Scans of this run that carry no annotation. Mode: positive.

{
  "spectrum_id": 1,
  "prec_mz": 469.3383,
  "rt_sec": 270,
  "mz_array": [116.070, 175.118, 182.095, 183.102, 195.062, 281.099, 299.109, 337.251, 467.273, 469.337],
  "intensity_array": [152, 296, 156, 1000, 123, 147, 192, 122, 135, 863]
}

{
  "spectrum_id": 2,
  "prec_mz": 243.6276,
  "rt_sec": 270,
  "mz_array": [81.068, 102.094, 129.063, 152.094, 154.076, 182.098, 183.102, 184.108, 197.115, 228.232],
  "intensity_array": [73, 160, 74, 62, 60, 324, 1000, 213, 364, 125]
}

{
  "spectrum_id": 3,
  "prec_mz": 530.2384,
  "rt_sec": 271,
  "mz_array": [182.094, 183.102, 184.086, 184.101, 224.107, 225.113, 226.116],
  "intensity_array": [42, 290, 73, 48, 101, 1000, 137]
}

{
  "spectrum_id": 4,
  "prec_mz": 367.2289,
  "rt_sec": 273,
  "mz_array": [182.093, 187.126, 191.153, 206.164, 214.148, 301.154, 302.162, 303.167, 316.180, 334.153],
  "intensity_array": [392, 303, 457, 269, 215, 399, 1000, 243, 191, 297]
}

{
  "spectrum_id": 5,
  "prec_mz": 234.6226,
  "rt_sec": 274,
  "mz_array": [99.059, 144.044, 166.075, 172.042, 181.086, 182.095, 183.102, 184.107, 196.113, 197.118],
  "intensity_array": [82, 142, 83, 106, 117, 283, 1000, 98, 86, 640]
}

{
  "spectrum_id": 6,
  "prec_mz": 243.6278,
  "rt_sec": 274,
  "mz_array": [99.063, 144.043, 172.038, 181.086, 182.096, 183.102, 184.106, 196.111, 197.118, 198.122],
  "intensity_array": [82, 90, 155, 94, 262, 1000, 130, 133, 784, 155]
}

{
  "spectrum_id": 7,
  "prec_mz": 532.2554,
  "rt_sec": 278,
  "mz_array": [183.103, 190.048, 197.118, 199.097, 225.112, 226.117, 241.108, 242.113, 272.127, 273.131],
  "intensity_array": [271, 144, 174, 245, 1000, 143, 696, 157, 565, 160]
}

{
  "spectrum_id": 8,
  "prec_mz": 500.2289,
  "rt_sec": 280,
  "mz_array": [183.102, 184.086, 210.091, 211.097, 212.101],
  "intensity_array": [82, 51, 108, 1000, 141]
}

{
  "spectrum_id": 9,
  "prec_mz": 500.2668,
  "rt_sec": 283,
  "mz_array": [196.112, 197.118, 198.122, 210.128, 211.134, 212.138, 500.266],
  "intensity_array": [59, 428, 62, 122, 1000, 162, 202]
}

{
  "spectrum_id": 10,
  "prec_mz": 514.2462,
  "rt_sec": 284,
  "mz_array": [182.096, 183.103, 184.088, 224.107, 225.113, 226.117],
  "intensity_array": [45, 301, 75, 104, 1000, 142]
}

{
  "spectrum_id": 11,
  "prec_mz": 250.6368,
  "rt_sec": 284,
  "mz_array": [98.056, 162.053, 177.084, 182.095, 184.105, 196.112, 197.118, 198.123, 202.085, 211.131],
  "intensity_array": [52, 30, 49, 38, 33, 390, 1000, 168, 32, 99]
}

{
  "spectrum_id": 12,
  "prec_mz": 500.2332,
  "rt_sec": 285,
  "mz_array": [183.102, 184.087, 196.112, 197.118, 210.092, 210.127, 211.098, 211.134, 212.101, 212.137],
  "intensity_array": [58, 35, 32, 185, 92, 34, 1000, 243, 134, 42]
}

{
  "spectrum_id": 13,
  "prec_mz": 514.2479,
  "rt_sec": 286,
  "mz_array": [182.096, 183.103, 184.088, 224.106, 225.113, 226.117],
  "intensity_array": [42, 351, 100, 86, 1000, 146]
}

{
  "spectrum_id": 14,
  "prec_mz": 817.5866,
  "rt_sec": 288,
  "mz_array": [159.117, 337.254, 355.264, 356.268, 357.272, 373.275, 374.278],
  "intensity_array": [45, 104, 1000, 246, 32, 557, 140]
}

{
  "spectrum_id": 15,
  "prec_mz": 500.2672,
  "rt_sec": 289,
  "mz_array": [196.113, 197.118, 210.128, 211.098, 211.134, 212.138, 500.266],
  "intensity_array": [46, 139, 106, 47, 1000, 146, 52]
}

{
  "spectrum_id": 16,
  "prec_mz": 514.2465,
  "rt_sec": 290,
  "mz_array": [182.097, 183.103, 184.087, 224.107, 225.114, 226.117],
  "intensity_array": [31, 231, 60, 112, 1000, 125]
}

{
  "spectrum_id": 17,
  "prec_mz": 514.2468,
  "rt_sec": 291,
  "mz_array": [182.096, 183.103, 184.087, 224.107, 225.114, 226.117],
  "intensity_array": [31, 300, 85, 79, 1000, 131]
}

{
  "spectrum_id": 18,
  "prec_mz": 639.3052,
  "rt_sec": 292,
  "mz_array": [159.116, 301.157, 328.141, 353.250, 355.263, 373.276, 429.168, 430.174, 431.181, 516.235],
  "intensity_array": [182, 863, 223, 214, 786, 211, 1000, 226, 301, 276]
}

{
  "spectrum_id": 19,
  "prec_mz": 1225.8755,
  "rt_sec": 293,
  "mz_array": [337.251, 353.245, 355.266, 356.267, 373.275, 374.279, 389.264, 391.287],
  "intensity_array": [63, 37, 590, 142, 1000, 196, 37, 172]
}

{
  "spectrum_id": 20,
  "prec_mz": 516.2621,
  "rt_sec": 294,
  "mz_array": [179.093, 183.103, 184.087, 224.107, 225.114, 226.116],
  "intensity_array": [33, 256, 82, 103, 1000, 151]
}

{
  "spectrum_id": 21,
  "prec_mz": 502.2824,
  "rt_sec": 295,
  "mz_array": [196.112, 197.119, 198.122, 210.128, 211.098, 211.135, 212.101, 212.139, 487.261, 502.283],
  "intensity_array": [138, 1000, 131, 89, 357, 965, 46, 155, 39, 624]
}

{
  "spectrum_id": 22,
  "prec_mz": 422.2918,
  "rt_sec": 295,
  "mz_array": [153.042, 211.150, 292.228, 353.250, 358.273, 360.290, 371.261, 376.285, 377.290, 422.295],
  "intensity_array": [498, 236, 375, 1000, 305, 237, 653, 561, 217, 998]
}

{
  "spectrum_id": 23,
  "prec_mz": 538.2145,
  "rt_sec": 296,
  "mz_array": [183.103, 262.054, 263.061, 264.064, 265.059],
  "intensity_array": [35, 104, 1000, 134, 51]
}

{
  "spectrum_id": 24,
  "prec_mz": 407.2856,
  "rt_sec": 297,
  "mz_array": [133.100, 135.116, 137.046, 147.117, 159.117, 292.230, 335.237, 346.276, 353.251, 371.261],
  "intensity_array": [369, 409, 763, 460, 410, 836, 619, 1000, 814, 551]
}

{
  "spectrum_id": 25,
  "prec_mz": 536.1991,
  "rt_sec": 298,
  "mz_array": [183.103, 197.118, 262.054, 263.060, 264.063, 265.057, 499.392, 517.402],
  "intensity_array": [41, 87, 109, 1000, 145, 32, 58, 55]
}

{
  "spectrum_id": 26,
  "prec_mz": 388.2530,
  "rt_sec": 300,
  "mz_array": [133.101, 145.101, 147.117, 159.116, 161.132, 173.132, 230.140, 275.201, 337.253, 355.265],
  "intensity_array": [322, 279, 413, 532, 249, 226, 281, 295, 321, 1000]
}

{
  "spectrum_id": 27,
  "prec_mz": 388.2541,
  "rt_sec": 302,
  "mz_array": [105.070, 147.118, 159.116, 166.123, 184.134, 185.138, 212.131, 230.139, 337.250, 355.265],
  "intensity_array": [245, 307, 348, 361, 1000, 365, 287, 775, 297, 576]
}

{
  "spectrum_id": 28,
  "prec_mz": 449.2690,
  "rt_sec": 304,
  "mz_array": [133.103, 137.048, 139.050, 145.101, 193.120, 293.209, 309.258, 431.256, 432.261, 449.266],
  "intensity_array": [251, 726, 989, 277, 318, 302, 263, 552, 278, 1000]
}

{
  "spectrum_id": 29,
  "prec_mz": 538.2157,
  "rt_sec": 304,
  "mz_array": [179.092, 182.097, 183.103, 184.107, 262.054, 263.060, 264.063, 265.058],
  "intensity_array": [34, 107, 1000, 121, 71, 542, 91, 31]
}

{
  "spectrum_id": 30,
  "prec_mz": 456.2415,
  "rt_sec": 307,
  "mz_array": [182.097, 183.103, 184.106],
  "intensity_array": [113, 1000, 141]
}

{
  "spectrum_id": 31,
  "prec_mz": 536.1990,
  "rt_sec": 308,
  "mz_array": [182.097, 183.103, 184.106, 262.055, 263.060, 264.063],
  "intensity_array": [113, 1000, 130, 39, 350, 43]
}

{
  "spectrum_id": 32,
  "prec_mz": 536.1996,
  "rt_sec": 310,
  "mz_array": [182.096, 183.103, 184.107, 263.062, 264.062],
  "intensity_array": [160, 1000, 133, 282, 48]
}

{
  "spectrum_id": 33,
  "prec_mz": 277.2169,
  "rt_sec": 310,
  "mz_array": [91.053, 95.086, 105.072, 119.088, 120.080, 145.102, 161.103, 257.267, 274.277, 275.278],
  "intensity_array": [109, 112, 100, 101, 182, 101, 114, 339, 130, 1000]
}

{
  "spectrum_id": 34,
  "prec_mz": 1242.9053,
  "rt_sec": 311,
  "mz_array": [355.265, 373.275, 374.279, 391.286, 426.323, 427.328, 431.279, 799.577, 817.586, 818.590],
  "intensity_array": [101, 1000, 249, 105, 320, 81, 59, 62, 275, 134]
}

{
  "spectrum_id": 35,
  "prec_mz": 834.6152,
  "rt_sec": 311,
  "mz_array": [337.254, 355.265, 356.268, 373.275, 374.279, 375.282, 391.286, 426.323, 427.327],
  "intensity_array": [34, 720, 181, 1000, 251, 35, 79, 214, 58]
}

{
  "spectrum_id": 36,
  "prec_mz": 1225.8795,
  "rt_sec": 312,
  "mz_array": [355.264, 356.268, 373.276, 374.279, 375.283, 391.286, 799.576, 817.586, 818.590, 819.594],
  "intensity_array": [407, 91, 1000, 234, 32, 76, 74, 237, 98, 33]
}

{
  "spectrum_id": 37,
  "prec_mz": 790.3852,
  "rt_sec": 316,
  "mz_array": [105.070, 106.073, 121.065, 129.055, 147.066, 267.123, 268.127, 387.182, 388.186, 409.164],
  "intensity_array": [780, 80, 444, 112, 201, 437, 61, 1000, 238, 303]
}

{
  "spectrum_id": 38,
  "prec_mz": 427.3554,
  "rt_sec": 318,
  "mz_array": [84.081, 95.085, 129.103, 130.086, 147.114, 196.207, 242.213, 355.265, 409.344, 410.350],
  "intensity_array": [350, 166, 748, 1000, 568, 865, 989, 178, 944, 254]
}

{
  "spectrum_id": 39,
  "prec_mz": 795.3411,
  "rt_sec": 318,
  "mz_array": [156.079, 183.105, 197.115, 337.100, 407.247, 409.163, 410.167, 489.288, 778.424, 779.419],
  "intensity_array": [127, 238, 120, 162, 134, 1000, 214, 166, 342, 233]
}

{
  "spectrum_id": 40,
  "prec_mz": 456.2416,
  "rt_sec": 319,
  "mz_array": [182.097, 183.103, 184.106],
  "intensity_array": [122, 1000, 134]
}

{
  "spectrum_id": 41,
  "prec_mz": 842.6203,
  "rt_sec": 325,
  "mz_array": [183.106, 321.259, 339.271, 340.275, 414.302, 415.305, 416.307, 431.279, 432.311, 450.323],
  "intensity_array": [38, 52, 99, 61, 1000, 191, 59, 197, 145, 60]
}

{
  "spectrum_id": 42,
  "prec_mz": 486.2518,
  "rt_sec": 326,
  "mz_array": [146.060, 164.071, 198.090, 212.107, 213.114, 214.117, 274.146],
  "intensity_array": [71, 32, 89, 92, 1000, 136, 113]
}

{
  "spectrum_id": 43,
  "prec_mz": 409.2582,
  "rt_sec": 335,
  "mz_array": [161.135, 173.133, 197.118, 215.182, 325.164, 355.267, 357.281, 406.297, 407.300, 409.257],
  "intensity_array": [15, 13, 16, 15, 20, 27, 35, 42, 103, 1000]
}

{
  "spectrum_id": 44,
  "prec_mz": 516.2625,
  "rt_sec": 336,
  "mz_array": [179.092, 198.092, 199.098, 200.102, 240.103, 241.109, 242.111],
  "intensity_array": [33, 60, 516, 59, 108, 1000, 167]
}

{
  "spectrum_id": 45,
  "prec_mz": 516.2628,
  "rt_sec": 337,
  "mz_array": [197.120, 198.093, 199.098, 200.103, 211.133, 240.102, 241.109, 242.113],
  "intensity_array": [37, 89, 667, 86, 31, 124, 1000, 147]
}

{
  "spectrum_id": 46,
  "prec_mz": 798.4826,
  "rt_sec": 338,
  "mz_array": [183.103, 196.112, 197.119, 198.122, 309.259, 355.265, 373.275, 374.279, 391.285, 409.257],
  "intensity_array": [201, 164, 1000, 171, 114, 238, 513, 120, 436, 297]
}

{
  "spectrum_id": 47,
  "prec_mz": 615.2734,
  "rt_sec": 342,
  "mz_array": [167.084, 168.090, 209.119, 305.139, 325.139, 326.140, 327.144, 335.220, 557.168, 615.275],
  "intensity_array": [51, 147, 53, 37, 184, 1000, 267, 32, 31, 60]
}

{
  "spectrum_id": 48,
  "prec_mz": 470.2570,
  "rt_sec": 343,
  "mz_array": [183.103, 196.112, 197.119, 198.123],
  "intensity_array": [76, 137, 1000, 136]
}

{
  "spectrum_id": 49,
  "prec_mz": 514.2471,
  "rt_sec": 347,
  "mz_array": [146.059, 148.076, 164.071, 199.098, 225.113, 241.108, 242.114, 274.145, 275.145, 276.161],
  "intensity_array": [149, 452, 278, 666, 539, 1000, 164, 766, 135, 162]
}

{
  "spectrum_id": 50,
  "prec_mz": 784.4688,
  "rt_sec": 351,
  "mz_array": [182.097, 183.102, 184.106, 335.220, 471.310, 472.233, 477.325, 495.333],
  "intensity_array": [131, 1000, 191, 51, 43, 34, 60, 89]
}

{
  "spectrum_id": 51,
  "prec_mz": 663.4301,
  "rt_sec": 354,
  "mz_array": [247.086, 269.107, 273.101, 287.118, 335.220, 351.213, 352.218, 369.196, 370.199, 387.206],
  "intensity_array": [191, 311, 191, 426, 297, 862, 135, 1000, 166, 426]
}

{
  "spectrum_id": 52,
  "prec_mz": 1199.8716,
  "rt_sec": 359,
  "mz_array": [413.268, 415.283, 416.286, 417.289, 433.293, 434.296, 807.577, 808.578],
  "intensity_array": [125, 1000, 239, 31, 257, 59, 162, 76]
}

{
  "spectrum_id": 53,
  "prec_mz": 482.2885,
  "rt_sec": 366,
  "mz_array": [184.074, 188.069, 197.118, 211.133, 317.209, 335.220, 336.224, 368.184, 464.280, 482.289],
  "intensity_array": [132, 114, 99, 89, 127, 375, 66, 74, 89, 1000]
}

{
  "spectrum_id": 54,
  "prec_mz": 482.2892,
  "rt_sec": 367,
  "mz_array": [149.096, 184.072, 188.067, 196.112, 197.119, 317.207, 335.217, 382.200, 464.277, 482.286],
  "intensity_array": [151, 974, 230, 106, 238, 139, 250, 100, 453, 1000]
}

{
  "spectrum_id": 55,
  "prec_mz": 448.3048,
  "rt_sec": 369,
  "mz_array": [110.070, 137.050, 156.078, 235.131, 308.184, 317.212, 335.219, 336.220, 430.295, 448.304],
  "intensity_array": [67, 64, 57, 51, 166, 93, 351, 62, 58, 1000]
}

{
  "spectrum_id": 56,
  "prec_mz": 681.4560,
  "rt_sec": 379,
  "mz_array": [195.098, 209.115, 234.121, 251.126, 281.137, 320.254, 351.213, 353.229, 383.219, 385.232],
  "intensity_array": [250, 378, 354, 445, 1000, 249, 434, 620, 285, 261]
}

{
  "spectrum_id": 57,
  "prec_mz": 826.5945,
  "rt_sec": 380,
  "mz_array": [197.117, 342.166, 406.310, 452.312, 453.312, 489.320, 808.585, 809.586, 824.573, 826.594],
  "intensity_array": [26, 15, 30, 138, 53, 31, 132, 64, 18, 1000]
}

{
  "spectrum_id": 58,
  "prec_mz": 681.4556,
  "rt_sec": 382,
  "mz_array": [195.097, 209.115, 234.121, 251.125, 279.122, 281.135, 282.140, 351.214, 353.229, 385.236],
  "intensity_array": [161, 152, 67, 137, 58, 1000, 134, 174, 146, 97]
}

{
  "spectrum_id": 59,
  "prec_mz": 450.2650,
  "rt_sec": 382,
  "mz_array": [159.117, 172.038, 187.114, 191.142, 322.313, 337.235, 432.256, 433.258, 434.254, 450.264],
  "intensity_array": [112, 130, 74, 79, 147, 106, 1000, 245, 95, 161]
}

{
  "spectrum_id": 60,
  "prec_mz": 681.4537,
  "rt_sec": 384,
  "mz_array": [195.097, 251.126, 281.135, 282.138, 351.214, 353.230, 363.251, 364.253, 383.219, 385.235],
  "intensity_array": [145, 97, 1000, 200, 140, 173, 344, 117, 143, 87]
}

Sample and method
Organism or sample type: Mus musculus
Acquired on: impact
Extract: methanol-water (1:1)
Health: healthy
Material: caecum tissue
Method: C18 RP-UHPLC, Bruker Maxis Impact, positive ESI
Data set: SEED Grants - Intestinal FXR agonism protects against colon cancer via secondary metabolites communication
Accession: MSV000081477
